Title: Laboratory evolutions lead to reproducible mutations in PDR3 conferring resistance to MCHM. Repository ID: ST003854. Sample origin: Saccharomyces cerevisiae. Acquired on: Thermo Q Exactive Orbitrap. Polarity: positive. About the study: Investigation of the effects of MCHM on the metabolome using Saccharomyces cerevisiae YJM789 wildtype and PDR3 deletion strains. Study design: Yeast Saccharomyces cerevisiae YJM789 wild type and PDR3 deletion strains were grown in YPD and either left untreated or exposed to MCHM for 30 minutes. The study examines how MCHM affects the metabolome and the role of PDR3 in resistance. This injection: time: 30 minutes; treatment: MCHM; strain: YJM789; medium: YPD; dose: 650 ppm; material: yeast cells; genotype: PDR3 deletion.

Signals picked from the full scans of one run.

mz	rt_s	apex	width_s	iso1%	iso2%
247.092	34	9.4e4	12	-	-
381.189	34	9.2e4	10	-	-
113.017	34	8.5e4	6	-	-
313.163	34	8.5e4	8	-	-
152.949	34	8.4e4	8	-	-
157.076	34	8.0e4	8	-	-
330.124	34	7.8e4	6	-	-
159.092	35	1.2e6	4	-	-
125.108	35	1.0e6	5	-	-
205.064	35	7.9e5	7	-	-
122.097	35	6.4e5	8	-	-
208.064	35	5.5e5	6	-	-
230.046	35	4.0e5	6	-	-
157.097	35	3.0e5	4	-	-
152.107	35	2.6e5	7	-	-
164.107	35	2.1e5	6	-	-
291.182	35	1.6e5	3	-	-
207.150	35	1.3e5	8	-	-
156.139	35	1.1e5	20	-	-
223.144	36	1.3e6	6	13	-
243.098	36	4.6e5	6	-	-
247.144	36	1.6e5	6	-	-
257.113	36	1.5e5	8	-	-
187.072	37	2.4e6	5	8	-
201.087	37	8.8e5	5	-	-
300.156	37	7.1e5	12	-	-
147.092	37	4.9e5	4	-	-
245.077	37	3.5e5	6	-	-
113.035	37	2.9e5	4	-	-
169.134	37	2.8e5	5	-	-
141.139	37	2.7e5	7	-	-
146.154	37	2.2e5	6	-	-
198.095	37	1.6e5	3	-	-
228.098	37	1.1e5	3	-	-
312.113	37	1.1e5	8	-	-
219.044	37	9.6e4	3	-	-
79.030	37	9.2e4	19	-	-
320.207	37	8.4e4	4	-	-
121.076	38	1.7e6	4	-	-
248.222	38	1.0e6	5	-	-
201.103	38	9.1e5	4	-	-
169.061	38	6.0e5	6	-	-
217.134	38	5.5e5	5	-	-
231.035	38	4.0e5	6	-	-
417.100	38	2.1e5	5	-	-
188.165	38	1.5e5	9	-	-
241.080	38	1.3e5	4	-	-
231.084	38	9.0e4	16	-	-
181.134	38	1.4e6	10	9	-
145.076	38	9.8e5	5	-	-
110.084	38	2.2e5	4	-	-
253.191	38	1.9e5	9	-	-
226.119	38	8.7e4	4	-	-
272.258	38	6.8e4	6	-	-
193.134	39	2.3e6	4	11	-
165.103	39	9.5e5	7	11	-
150.092	39	8.5e5	5	-	-
233.129	39	4.9e5	4	-	-
98.097	39	3.2e5	4	-	-
130.123	39	2.9e5	5	-	-
177.102	39	2.8e5	10	-	-
111.056	39	1.9e5	3	-	-
259.144	39	1.6e5	6	-	-
225.160	39	1.5e5	7	-	-
244.133	39	1.4e5	3	-	-
57.034	39	1.4e5	6	-	-
191.118	39	1.3e5	13	-	-
158.093	39	1.3e5	5	-	-
375.130	39	1.0e5	4	-	-
145.061	40	1.6e6	4	-	-
111.092	40	7.8e5	6	-	-
138.092	40	7.6e5	13	-	-
186.088	40	4.5e5	5	-	-
142.123	40	3.1e5	6	-	-
235.145	40	3.1e5	8	-	-
286.140	40	3.0e5	10	-	-
163.072	40	2.7e5	6	-	-
59.073	40	2.4e5	6	-	-
120.066	40	2.0e5	6	-	-
150.103	40	1.5e5	4	-	-
273.160	40	1.3e5	6	-	-
202.180	40	1.1e5	3	-	-
245.129	40	1.1e5	3	-	-
138.103	40	1.0e5	5	-	-
308.122	40	9.7e4	6	-	-
217.020	41	1.1e6	5	-	-
162.078	41	5.3e5	4	-	-
194.118	41	4.0e5	8	-	-
203.118	41	3.6e5	6	-	-
155.045	41	3.5e5	5	-	-
211.145	41	2.9e5	9	-	-
229.118	41	2.1e5	7	-	-
286.104	41	1.8e5	5	-	-
154.061	41	1.6e5	4	-	-
301.997	41	1.4e5	5	-	-
153.102	42	2.3e6	6	9	-
137.046	42	2.0e6	2	-	-
85.029	42	1.6e6	3	-	-
219.113	42	1.1e6	5	15	-
173.056	42	8.3e5	6	-	-
227.118	42	6.6e5	5	-	-
239.176	42	3.6e5	6	-	-
155.118	42	3.1e5	6	-	-
102.131	42	1.5e5	10	-	-
134.097	42	1.4e5	5	-	-
383.277	42	1.2e5	25	-	-
389.251	42	1.2e5	38	-	-
370.301	42	9.5e4	4	-	-
329.230	42	9.1e4	6	-	-
375.345	42	8.5e4	11	-	-
58.066	42	2.4e6	3	-	-
204.110	42	1.4e6	7	24	-
59.074	42	1.3e6	3	-	-
65.020	42	5.3e5	38	-	-
131.061	42	3.3e5	5	-	-
96.069	42	2.9e5	4	-	-
129.139	42	2.7e5	6	-	-
354.276	42	1.9e5	4	-	-
278.114	42	1.8e5	5	-	-
212.065	42	1.5e5	7	-	-
496.277	42	1.4e5	12	-	-
126.055	42	1.3e5	5	-	-
156.048	42	1.2e5	3	-	-
169.170	42	1.0e5	22	-	-
450.416	42	9.6e4	6	-	-
444.308	42	8.9e4	11	-	-
586.380	42	8.3e4	4	-	-
130.087	43	1.2e6	5	-	-
273.167	43	7.8e5	51	-	-
159.028	43	5.7e5	6	-	-
51.031	43	4.5e5	4	-	-
71.086	43	4.4e5	5	-	-
136.076	43	4.3e5	6	-	-
64.018	43	4.0e5	5	-	-
190.082	43	3.2e5	7	-	-
61.042	43	2.9e5	5	-	-
406.389	43	2.6e5	4	-	-
136.087	43	2.0e5	5	-	-
219.080	43	1.4e5	4	-	-
360.290	43	1.3e5	63	-	-
306.191	43	1.0e5	5	-	-
196.126	43	1.0e5	25	-	-
487.360	43	8.6e4	10	-	-
181.015	43	7.8e4	10	-	-
614.484	43	7.1e4	5	-	-
205.121	44	1.8e6	6	-	-
195.113	44	9.6e5	11	-	-
385.292	44	7.5e5	47	36	-
242.079	44	6.1e5	6	-	-
145.050	44	4.8e5	6	-	-
413.324	44	3.3e5	47	-	-
167.032	44	2.3e5	5	-	-
200.103	44	1.6e5	5	-	-
86.032	44	1.5e5	5	-	-
315.178	44	1.3e5	37	-	-
397.208	44	1.3e5	9	-	-
155.154	44	1.1e5	12	-	-
570.457	44	1.0e5	43	-	-
307.223	45	8.1e5	3	-	-
179.118	45	6.1e5	11	-	-
429.221	45	4.8e5	4	-	-
429.319	45	3.4e5	41	-	-
294.093	45	2.2e5	5	-	-
147.077	45	1.9e5	8	-	-
443.334	45	1.8e5	28	-	-
138.043	45	1.8e5	3	-	-
556.442	45	1.1e5	12	-	-
183.077	45	1.0e5	5	-	-
95.061	46	1.3e6	9	-	-
97.077	46	7.0e5	6	-	-
118.065	46	6.6e5	2	-	-
64.018	46	2.2e5	14	-	-
311.083	46	2.0e5	4	-	-
284.064	46	1.9e5	4	-	-
189.087	46	1.4e5	5	-	-
393.210	46	1.2e5	27	-	-
274.171	46	1.1e5	18	-	-
306.264	46	9.1e4	26	-	-
183.092	46	2.1e6	6	14	-
330.166	46	1.7e6	11	15	-
173.202	46	6.3e5	5	-	-
352.148	46	4.7e5	6	-	-
113.108	46	3.7e5	6	-	-
225.160	46	2.5e5	6	-	-
211.090	46	2.2e5	3	-	-
101.108	46	2.1e5	4	-	-
204.210	46	1.6e5	5	-	-
329.230	46	1.1e5	10	-	-
347.193	46	9.5e4	7	-	-
118.066	47	1.4e6	3	-	-
129.103	47	1.1e6	4	-	-
163.123	47	9.0e5	4	-	-
180.102	47	8.4e5	8	16	-
139.087	47	8.0e5	5	-	-
128.107	47	7.1e5	5	-	-
440.373	47	5.3e5	5	-	-
331.209	47	4.5e5	54	-	-
103.055	47	4.2e5	3	-	-
536.301	47	3.3e5	4	42	-
77.039	47	2.5e5	6	-	-
122.925	47	2.3e5	26	-	-
484.400	47	2.1e5	3	-	-
468.405	47	1.6e5	3	-	-
120.081	47	8.9e4	6	-	-
289.162	47	8.9e4	4	-	-
262.180	47	8.7e4	6	-	-
133.530	47	8.3e4	6	-	-
72.082	48	2.0e6	4	-	-
148.043	48	1.8e6	6	-	-
197.129	48	1.8e6	6	13	-
181.145	48	8.7e5	5	-	-
221.129	48	7.8e5	5	-	-
231.098	48	7.6e5	6	-	-
191.066	48	4.1e5	6	-	-
57.071	48	3.7e5	3	-	-
221.059	48	3.3e5	6	-	-
374.130	48	3.3e5	13	-	-
275.062	48	2.8e5	5	-	-
148.994	48	2.7e5	10	-	-
216.102	48	2.4e5	3	-	-
192.102	48	2.2e5	4	-	-
172.133	48	1.3e5	6	-	-
427.303	48	1.2e5	27	-	-
326.378	48	1.2e5	38	-	-
108.081	48	1.1e5	11	-	-
284.170	48	9.6e4	15	-	-
124.076	49	2.0e6	4	-	-
141.102	49	8.6e5	6	-	-
261.131	49	7.2e5	51	11	-
181.097	49	4.2e5	6	-	-
305.157	49	3.5e5	46	-	-
168.099	49	2.3e5	2	-	-
280.166	49	1.9e5	5	-	-
87.045	49	1.9e5	4	-	-
383.277	49	1.3e5	13	-	-
318.279	49	1.3e5	61	-	-
106.050	49	1.2e5	6	-	-
289.126	49	1.2e5	18	-	-
201.124	49	1.1e5	7	-	-
163.087	49	9.7e4	9	-	-
272.258	49	8.6e4	13	-	-
320.207	49	8.5e4	13	-	-
99.092	50	2.7e6	5	7	-
341.266	50	1.6e6	45	22	-
102.103	50	7.8e5	4	-	-
109.076	50	7.2e5	4	-	-
369.298	50	6.0e5	47	21	-
207.113	50	5.7e5	6	-	-
215.126	50	4.0e5	45	-	-
265.097	50	3.6e5	4	-	-
147.115	50	3.5e5	6	-	-
173.079	50	3.2e5	30	-	-
155.129	50	3.0e5	5	-	-
237.135	50	2.8e5	5	-	-
149.056	50	2.5e5	6	-	-
195.161	50	2.4e5	6	-	-
457.350	50	2.0e5	43	-	-
399.272	50	2.0e5	43	-	-
249.108	50	1.8e5	6	-	-
213.087	50	1.2e5	3	-	-
245.129	50	1.1e5	4	-	-
367.173	50	9.9e4	9	-	-
128.071	50	9.4e4	6	-	-
240.144	50	7.2e4	6	-	-
166.087	50	2.6e6	6	9	-
217.105	50	1.4e6	53	10	-
229.155	50	1.1e6	6	11	-
124.087	50	1.0e6	5	-	-
133.076	50	9.8e5	4	-	-
202.144	50	3.6e5	7	-	-
199.144	50	1.8e5	4	-	-
189.102	50	1.5e5	5	-	-
114.103	50	1.4e5	5	-	-
208.154	50	1.3e5	3	-	-
271.090	50	1.3e5	4	-	-
126.103	50	1.1e5	39	-	-
330.337	50	9.8e4	13	-	-
443.298	50	8.8e4	7	-	-
241.155	51	8.9e5	9	15	-
223.144	51	3.7e5	6	-	-
383.192	51	2.7e5	7	-	-
215.139	51	2.1e5	9	-	-
295.152	51	2.0e5	14	-	-
227.139	51	1.9e5	6	-	-
329.157	51	1.9e5	11	-	-
392.264	51	1.9e5	22	-	-
579.387	51	1.9e5	14	-	-
171.113	51	1.6e5	13	-	-
119.061	51	1.5e5	8	-	-
364.233	51	1.5e5	12	-	-
520.348	51	1.5e5	16	-	-
320.287	51	1.4e5	51	-	-
523.324	51	1.4e5	14	-	-
405.174	51	1.4e5	6	-	-
352.233	51	1.4e5	12	-	-
88.088	51	1.4e5	8	-	-
369.188	51	1.3e5	13	-	-
708.512	51	1.3e5	9	-	-
711.393	51	1.2e5	12	-	-
271.152	51	1.1e5	14	-	-
448.290	51	9.9e4	14	-	-
244.206	51	7.9e4	7	-	-
343.162	51	7.1e4	4	-	-
106.069	52	1.5e6	4	-	-
161.108	52	8.4e5	4	-	-
312.230	52	5.4e5	16	31	-
89.043	52	4.6e5	4	-	-
213.102	52	3.7e5	4	-	-
107.967	52	3.4e5	10	-	-
160.108	52	2.6e5	4	-	-
125.071	52	2.2e5	9	-	-
346.223	52	2.1e5	9	-	-
425.215	52	1.8e5	13	-	-
191.082	52	1.7e5	7	-	-
289.154	52	1.6e5	11	-	-
145.076	52	1.4e5	6	-	-
231.084	52	1.1e5	14	-	-
313.163	52	1.0e5	11	-	-
224.128	52	1.0e5	5	-	-
336.202	52	1.0e5	9	-	-
144.081	53	1.3e6	5	10	-
102.092	53	9.2e5	20	-	-
171.149	53	8.5e5	13	-	-
85.077	53	6.8e5	8	-	-
164.093	53	5.7e5	4	-	-
100.088	53	5.0e5	5	-	-
302.306	53	4.2e5	7	-	-
117.103	53	2.5e5	11	-	-
137.071	53	2.3e5	3	-	-
231.113	53	2.2e5	7	-	-
311.147	53	1.5e5	10	-	-
246.207	53	1.3e5	6	-	-
185.129	53	1.3e5	11	-	-
376.233	53	1.2e5	13	-	-
404.265	53	1.1e5	14	-	-
433.242	53	8.8e4	7	-	-
362.217	53	8.3e4	9	-	-
380.228	53	8.0e4	9	-	-
357.177	54	7.6e5	10	14	-
174.124	54	7.6e5	5	-	-
460.270	54	4.8e5	11	31	-
379.159	54	3.5e5	8	-	-
340.224	54	1.4e5	8	-	-
602.463	54	1.0e5	10	-	-
390.187	54	1.0e5	3	-	-
548.379	54	9.1e4	6	-	-
418.244	54	9.0e4	9	-	-
341.157	54	8.7e4	7	-	-
97.065	54	7.6e4	7	-	-
184.097	54	1.3e6	4	-	-
158.154	54	5.1e5	9	-	-
437.194	54	1.9e5	14	-	-
201.233	54	1.9e5	6	-	-
228.098	54	1.6e5	5	-	-
158.118	54	1.3e5	17	-	-
471.220	54	7.1e4	9	-	-
81.034	55	1.5e6	4	-	-
191.049	55	1.0e6	4	-	-
98.061	55	3.8e5	4	-	-
152.071	55	3.4e5	6	-	-
258.109	55	3.1e5	9	-	-
177.051	55	2.5e5	5	-	-
284.124	55	2.3e5	6	-	-
127.087	55	1.9e5	11	-	-
167.082	55	1.5e5	8	-	-
161.071	55	1.4e5	7	-	-
390.249	55	1.1e5	11	-	-
258.170	55	9.9e4	6	-	-
328.321	55	9.5e4	11	-	-
316.151	55	9.3e4	6	-	-
156.102	55	8.1e4	6	-	-
390.212	55	7.9e4	8	-	-
124.040	55	7.7e4	6	-	-
194.068	56	6.7e5	5	-	-
252.013	56	4.3e5	4	-	-
80.949	56	3.7e5	19	-	-
205.097	56	3.2e5	6	-	-
194.104	56	2.3e5	3	-	-
146.093	56	2.1e5	19	-	-
154.038	56	1.7e5	3	-	-
151.087	56	1.4e5	10	-	-
239.139	56	8.8e4	10	-	-
131.163	56	7.5e4	6	-	-
172.072	57	1.7e6	4	-	-
164.057	57	1.2e6	5	-	-
210.113	57	6.0e5	6	-	-
141.999	57	4.1e5	4	-	-
186.039	57	2.3e5	4	-	-
269.150	57	1.9e5	5	-	-
283.073	57	1.7e5	4	-	-
358.161	57	1.5e5	8	-	-
82.946	57	1.4e5	19	-	-
418.146	57	1.1e5	9	-	-
546.400	57	1.1e5	10	-	-
275.110	57	8.3e4	5	-	-
540.447	57	8.1e4	6	-	-
140.068	58	2.2e6	2	-	-
282.120	58	9.6e5	5	-	-
96.045	58	8.6e5	3	-	-
169.097	58	5.5e5	8	-	-
